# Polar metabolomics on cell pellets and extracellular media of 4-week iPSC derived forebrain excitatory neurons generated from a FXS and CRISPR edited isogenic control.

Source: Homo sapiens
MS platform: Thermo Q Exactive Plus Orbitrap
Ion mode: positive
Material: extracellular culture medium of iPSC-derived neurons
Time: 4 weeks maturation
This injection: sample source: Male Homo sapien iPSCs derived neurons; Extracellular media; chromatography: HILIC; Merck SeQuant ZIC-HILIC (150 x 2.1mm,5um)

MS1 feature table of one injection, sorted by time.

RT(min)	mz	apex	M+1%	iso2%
13.60	108.056	3.2e4	-	-
13.62	203.007	1.4e5	-	-
13.62	239.106	1.0e5	-	-
13.62	147.077	8.5e4	-	-
13.62	139.098	7.0e4	-	-
13.65	165.068	1.1e5	-	-
13.65	164.921	5.6e4	-	-
13.65	120.102	4.9e4	-	-
13.65	260.072	4.8e4	-	-
13.65	172.112	4.8e4	-	-
13.65	133.101	4.6e4	-	-
13.65	216.123	4.4e4	-	-
13.65	217.191	4.3e4	-	-
13.65	199.015	3.8e4	-	-
13.67	115.076	4.4e4	-	-
13.67	121.101	4.0e4	-	-
13.67	240.143	4.0e4	-	-
13.67	251.200	3.1e4	-	-
13.69	89.108	5.5e5	-	-
13.69	314.269	5.5e4	-	-
13.69	105.074	3.9e4	-	-
13.69	225.196	3.8e4	-	-
13.69	252.159	3.5e4	-	-
13.69	264.889	3.2e4	-	-
13.72	123.117	4.0e4	-	-
13.72	185.184	3.5e4	-	-
13.74	106.052	4.2e4	-	-
13.77	70.066	4.8e5	-	-
13.77	94.046	5.5e4	-	-
13.77	133.086	5.4e4	-	-
13.77	178.086	4.7e4	-	-
13.77	108.045	4.6e4	-	-
13.77	195.088	4.4e4	-	-
13.77	178.098	3.9e4	-	-
13.77	183.102	3.7e4	-	-
13.79	139.018	6.7e5	-	-
13.79	266.080	4.7e4	-	-
13.79	110.097	4.1e4	-	-
13.79	200.237	3.6e4	-	-
13.82	223.955	1.0e5	-	-
13.82	398.265	4.4e4	-	-
13.82	358.234	4.3e4	-	-
13.82	192.175	4.0e4	-	-
13.82	179.118	3.6e4	-	-
13.84	137.065	4.5e4	-	-
13.84	115.070	4.1e4	-	-
13.84	153.077	4.0e4	-	-
13.84	188.092	3.8e4	-	-
13.86	178.059	9.1e4	-	-
13.86	260.072	5.9e4	-	-
13.86	215.158	5.4e4	-	-
13.86	212.165	5.1e4	-	-
13.86	144.077	4.1e4	-	-
13.86	220.170	3.3e4	-	-
13.89	192.138	4.5e4	-	-
13.89	84.064	4.3e4	-	-
13.89	229.236	3.8e4	-	-
13.89	211.108	3.3e4	-	-
13.89	273.960	3.0e4	-	-
13.91	220.925	1.4e5	-	-
13.91	218.984	6.8e4	-	-
13.91	134.071	5.7e4	-	-
13.91	219.989	5.6e4	-	-
13.91	238.180	5.5e4	-	-
13.91	133.076	4.6e4	-	-
13.91	145.170	4.5e4	-	-
13.91	136.112	4.4e4	-	-
13.91	179.093	3.9e4	-	-
13.91	262.907	3.6e4	-	-
13.94	137.984	1.4e5	-	-
13.94	181.031	5.6e4	-	-
13.94	123.067	4.9e4	-	-
13.96	127.062	3.5e4	-	-
13.96	112.062	3.3e4	-	-
13.99	234.149	4.3e4	-	-
14.01	145.109	7.3e4	-	-
14.01	268.893	4.7e4	-	-
14.01	146.926	3.7e4	-	-
14.03	242.907	7.0e4	-	-
14.03	185.165	5.0e4	-	-
14.03	172.112	4.9e4	-	-
14.03	157.989	3.5e4	-	-
14.03	123.007	2.9e4	-	-
14.06	114.105	4.4e4	-	-
14.06	254.175	4.1e4	-	-
14.08	167.093	4.9e4	-	-
14.08	180.138	4.6e4	-	-
14.08	251.160	4.4e4	-	-
14.11	222.921	7.6e4	-	-
14.11	214.217	4.7e4	-	-
14.11	198.128	4.1e4	-	-
14.13	125.038	2.1e5	-	-
14.13	150.055	4.8e4	-	-
14.13	429.279	4.2e4	-	-
14.13	241.180	4.1e4	-	-
14.13	224.165	3.7e4	-	-
14.15	212.033	5.3e4	-	-
14.15	112.059	3.6e4	-	-
14.18	160.902	4.5e4	-	-
14.18	96.958	4.3e4	-	-
